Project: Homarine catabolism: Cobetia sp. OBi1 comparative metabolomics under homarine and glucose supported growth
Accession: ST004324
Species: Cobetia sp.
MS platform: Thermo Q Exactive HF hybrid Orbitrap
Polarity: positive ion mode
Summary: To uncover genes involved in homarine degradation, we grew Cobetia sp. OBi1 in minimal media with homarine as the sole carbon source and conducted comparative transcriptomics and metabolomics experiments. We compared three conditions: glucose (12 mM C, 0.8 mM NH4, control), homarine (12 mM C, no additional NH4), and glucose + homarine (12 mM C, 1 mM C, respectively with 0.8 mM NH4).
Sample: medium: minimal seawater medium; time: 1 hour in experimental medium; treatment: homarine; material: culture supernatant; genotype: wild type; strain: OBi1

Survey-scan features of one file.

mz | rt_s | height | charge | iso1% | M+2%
253.086 | 107 | 2.2e5 | - | - | -
171.149 | 107 | 8.3e6 | 1 | 10 | -
183.102 | 107 | 4.5e5 | - | - | -
246.170 | 107 | 2.9e5 | - | - | -
196.170 | 108 | 1.2e7 | 1 | 13 | 1
198.186 | 108 | 1.6e6 | 1 | 13 | -
180.102 | 108 | 2.9e5 | - | - | -
254.223 | 109 | 2.5e5 | - | - | -
194.154 | 110 | 1.2e6 | 1 | 16 | -
184.170 | 111 | 4.3e7 | 1 | 12 | -
193.144 | 111 | 1.3e6 | 1 | 9 | -
210.170 | 111 | 5.7e5 | - | - | -
238.202 | 111 | 3.2e5 | - | - | -
215.053 | 112 | 9.3e5 | 1 | 16 | 5
367.332 | 112 | 5.1e5 | 1 | 25 | -
156.139 | 112 | 4.3e5 | - | - | -
225.196 | 112 | 4.2e5 | - | - | -
135.102 | 112 | 3.4e5 | - | - | -
388.255 | 112 | 3.2e5 | 1 | 21 | -
187.076 | 112 | 3.0e5 | 1 | 15 | -
145.134 | 112 | 2.5e5 | - | - | -
238.180 | 112 | 2.4e5 | - | - | -
214.180 | 112 | 2.3e5 | - | - | -
139.076 | 113 | 6.9e5 | 1 | 8 | -
302.196 | 114 | 2.4e6 | 1 | 15 | -
182.154 | 114 | 1.6e6 | - | - | -
212.165 | 114 | 6.1e5 | 1 | 13 | -
230.175 | 114 | 4.4e5 | 1 | 10 | -
344.228 | 114 | 4.2e5 | 1 | 14 | -
165.112 | 114 | 4.0e5 | - | - | -
275.233 | 115 | 2.7e5 | - | - | -
229.032 | 116 | 3.7e5 | - | - | -
157.134 | 116 | 3.3e5 | - | - | -
173.060 | 117 | 2.2e6 | 1 | 11 | -
166.087 | 117 | 2.4e6 | 1 | 9 | -
149.024 | 117 | 1.0e6 | 1 | 8 | -
300.202 | 117 | 5.0e5 | 1 | 13 | -
168.139 | 117 | 3.8e5 | 1 | 14 | -
125.060 | 117 | 2.7e5 | - | - | -
139.123 | 118 | 4.3e5 | 1 | 8 | -
200.165 | 118 | 4.3e5 | 1 | 14 | -
709.151 | 118 | 3.1e5 | 1 | 44 | -
283.176 | 118 | 2.2e5 | - | - | -
419.021 | 119 | 1.1e7 | 1 | 28 | 5
464.079 | 119 | 4.5e6 | 1 | 30 | 6
477.074 | 119 | 7.3e5 | 1 | 28 | 9
111.092 | 119 | 7.2e5 | - | - | -
130.159 | 119 | 7.0e5 | - | - | -
417.026 | 119 | 6.3e5 | 1 | 18 | -
143.107 | 119 | 4.5e5 | - | - | -
270.113 | 119 | 3.0e5 | 1 | 20 | -
462.084 | 119 | 2.7e5 | 1 | 23 | -
102.092 | 120 | 7.5e5 | 1 | 6 | -
273.058 | 121 | 7.0e5 | 1 | 13 | -
441.003 | 121 | 2.3e5 | 1 | 25 | -
167.107 | 121 | 2.3e5 | - | - | -
239.149 | 122 | 1.2e6 | 1 | 11 | -
256.176 | 122 | 4.5e5 | 1 | 13 | -
100.076 | 124 | 1.9e7 | 1 | 6 | -
198.149 | 125 | 8.0e5 | 1 | 12 | -
186.149 | 125 | 2.4e5 | - | - | -
117.103 | 126 | 6.3e5 | - | - | -
261.218 | 126 | 3.8e5 | - | - | -
126.092 | 126 | 3.6e5 | 1 | 12 | -
172.133 | 126 | 3.5e5 | - | - | -
140.034 | 126 | 2.5e5 | - | - | -
216.160 | 126 | 5.2e5 | 1 | 10 | -
142.123 | 126 | 4.8e5 | 1 | 10 | -
140.107 | 126 | 4.0e5 | - | - | -
114.092 | 128 | 8.9e7 | 1 | 6 | -
195.123 | 128 | 5.7e6 | 1 | 9 | -
227.176 | 128 | 2.0e6 | 1 | 15 | -
426.014 | 128 | 1.8e6 | 1 | 20 | 5
212.150 | 128 | 1.0e6 | 1 | 9 | -
130.159 | 128 | 6.6e5 | - | - | -
96.081 | 128 | 6.3e5 | 1 | 10 | -
155.118 | 128 | 6.1e5 | 1 | 12 | -
214.050 | 128 | 5.8e5 | - | - | -
471.072 | 128 | 5.5e5 | 1 | 26 | -
240.181 | 128 | 4.3e5 | 1 | 16 | -
115.089 | 128 | 3.5e5 | - | - | -
61.040 | 128 | 2.5e5 | - | - | -
138.092 | 129 | 1.4e6 | 1 | 9 | -
200.071 | 129 | 5.3e5 | 1 | 11 | -
257.027 | 130 | 1.1e6 | 1 | 15 | -
239.016 | 130 | 4.5e5 | 1 | 21 | -
110.061 | 131 | 6.8e6 | 1 | 6 | 2
111.092 | 131 | 8.6e5 | - | - | -
132.102 | 133 | 8.8e5 | - | - | -
102.092 | 133 | 6.4e5 | - | - | -
239.139 | 133 | 5.1e5 | 1 | 20 | -
174.124 | 133 | 3.7e5 | - | - | -
137.071 | 133 | 2.3e5 | - | - | -
204.123 | 133 | 2.2e5 | - | - | -
135.097 | 134 | 7.1e5 | 1 | 13 | -
146.060 | 134 | 5.3e5 | - | - | -
284.197 | 134 | 3.5e5 | 1 | 15 | -
232.155 | 134 | 2.8e5 | - | - | -
155.107 | 134 | 2.5e5 | - | - | -
188.071 | 134 | 2.3e5 | - | - | -
174.055 | 135 | 7.2e6 | 1 | 11 | -
202.180 | 135 | 6.8e6 | 1 | 12 | -
151.097 | 135 | 4.7e6 | 1 | 7 | 5
140.034 | 135 | 3.6e6 | 1 | 6 | -
168.123 | 135 | 2.4e6 | 1 | 7 | 81
152.071 | 135 | 2.2e6 | 1 | 9 | -
166.087 | 135 | 2.1e6 | 1 | 8 | -
122.024 | 135 | 1.2e6 | 1 | 7 | -
421.093 | 135 | 1.2e6 | 1 | 25 | 7
187.144 | 135 | 8.8e5 | - | - | -
184.134 | 135 | 8.5e5 | 1 | 9 | -
124.076 | 135 | 7.3e5 | - | - | -
158.118 | 135 | 6.5e5 | - | - | -
280.176 | 135 | 5.6e5 | - | - | -
71.061 | 135 | 5.6e5 | - | - | -
217.107 | 135 | 5.1e5 | - | - | -
121.040 | 135 | 4.9e5 | - | - | -
211.072 | 135 | 4.8e5 | - | - | -
196.155 | 135 | 4.7e5 | - | - | -
201.066 | 135 | 4.0e5 | - | - | -
130.087 | 135 | 3.5e5 | - | - | -
89.060 | 135 | 3.4e5 | - | - | -
247.202 | 135 | 3.3e5 | - | - | -
156.102 | 135 | 3.1e5 | - | - | -
163.050 | 135 | 2.7e5 | - | - | -
211.144 | 135 | 2.6e5 | - | - | -
156.139 | 135 | 2.6e5 | - | - | -
98.097 | 135 | 2.5e5 | - | - | -
172.097 | 135 | 2.5e5 | - | - | -
218.139 | 135 | 2.5e5 | - | - | -
98.061 | 135 | 2.4e5 | - | - | -
267.146 | 135 | 2.4e5 | - | - | -
385.984 | 135 | 2.4e5 | - | - | -
199.050 | 135 | 2.3e5 | - | - | -
214.144 | 135 | 2.3e5 | - | - | -
154.087 | 135 | 2.3e5 | - | - | -
173.081 | 135 | 2.2e5 | - | - | -
198.113 | 135 | 2.2e5 | - | - | -
252.145 | 135 | 2.2e5 | - | - | -
138.055 | 135 | 2.0e6 | 1 | 6 | -
124.087 | 135 | 1.6e6 | 1 | 5 | -
188.128 | 135 | 1.5e6 | 1 | 9 | -
233.186 | 135 | 1.1e6 | - | - | -
142.123 | 135 | 8.6e5 | - | - | -
190.050 | 135 | 8.2e5 | 1 | 11 | -
144.102 | 135 | 6.4e5 | - | - | -
186.113 | 135 | 6.1e5 | - | - | -
88.040 | 135 | 5.9e5 | - | - | -
314.185 | 135 | 4.6e5 | - | - | -
124.112 | 135 | 4.5e5 | - | - | -
125.083 | 135 | 4.3e5 | - | - | -
190.108 | 135 | 4.3e5 | - | - | -
194.118 | 135 | 4.1e5 | - | - | -
150.076 | 135 | 4.0e5 | - | - | -
125.071 | 135 | 3.2e5 | - | - | -
359.243 | 135 | 2.6e5 | - | - | -
116.107 | 137 | 3.6e5 | - | - | -
86.061 | 138 | 3.3e5 | - | - | -
122.082 | 139 | 3.2e5 | - | - | -
342.170 | 139 | 2.6e5 | - | - | -
104.071 | 140 | 1.4e6 | 1 | 6 | -
171.113 | 140 | 7.8e5 | - | - | -
116.107 | 141 | 4.5e5 | - | - | -
97.077 | 143 | 3.1e5 | - | - | -
261.088 | 144 | 8.9e5 | - | - | -
277.062 | 144 | 3.6e5 | 1 | 11 | 13
130.159 | 146 | 7.4e5 | 1 | 10 | -
297.159 | 146 | 3.6e5 | - | - | -
172.076 | 147 | 2.6e6 | 1 | 12 | -
89.072 | 148 | 2.7e5 | - | - | -
116.107 | 149 | 5.1e5 | - | - | -
196.108 | 149 | 2.6e5 | - | - | -
233.915 | 152 | 5.8e5 | 1 | 6 | 91
355.935 | 152 | 2.4e5 | - | - | -
144.982 | 153 | 2.6e6 | 1 | 5 | 46
353.937 | 153 | 5.6e5 | - | - | -
146.060 | 158 | 4.6e5 | 1 | 9 | -
147.056 | 159 | 5.4e5 | - | - | -
72.082 | 160 | 3.9e5 | - | - | -
123.056 | 161 | 2.7e5 | 1 | 8 | -
96.045 | 164 | 1.3e6 | 1 | 7 | -
97.040 | 164 | 4.1e5 | - | - | -
177.055 | 168 | 2.4e5 | - | - | -
223.097 | 169 | 2.5e5 | - | - | -
69.046 | 171 | 4.9e5 | 1 | 6 | -
154.050 | 174 | 1.3e6 | 1 | 8 | -
130.087 | 175 | 1.0e6 | 1 | 8 | -
167.093 | 177 | 2.3e5 | - | - | -
148.097 | 180 | 4.7e5 | 1 | 8 | -
111.092 | 183 | 5.0e5 | - | - | -
115.123 | 190 | 2.4e5 | 1 | 11 | -
341.104 | 192 | 3.8e5 | - | - | -
124.087 | 193 | 4.4e5 | - | - | -
72.082 | 194 | 4.1e5 | - | - | -
100.076 | 195 | 3.9e5 | - | - | -
74.061 | 197 | 2.8e6 | - | - | -
296.046 | 200 | 2.6e6 | 1 | 5 | -
111.092 | 201 | 5.9e5 | - | - | -
75.101 | 203 | 2.2e5 | - | - | -
120.056 | 205 | 2.8e5 | 1 | 9 | -
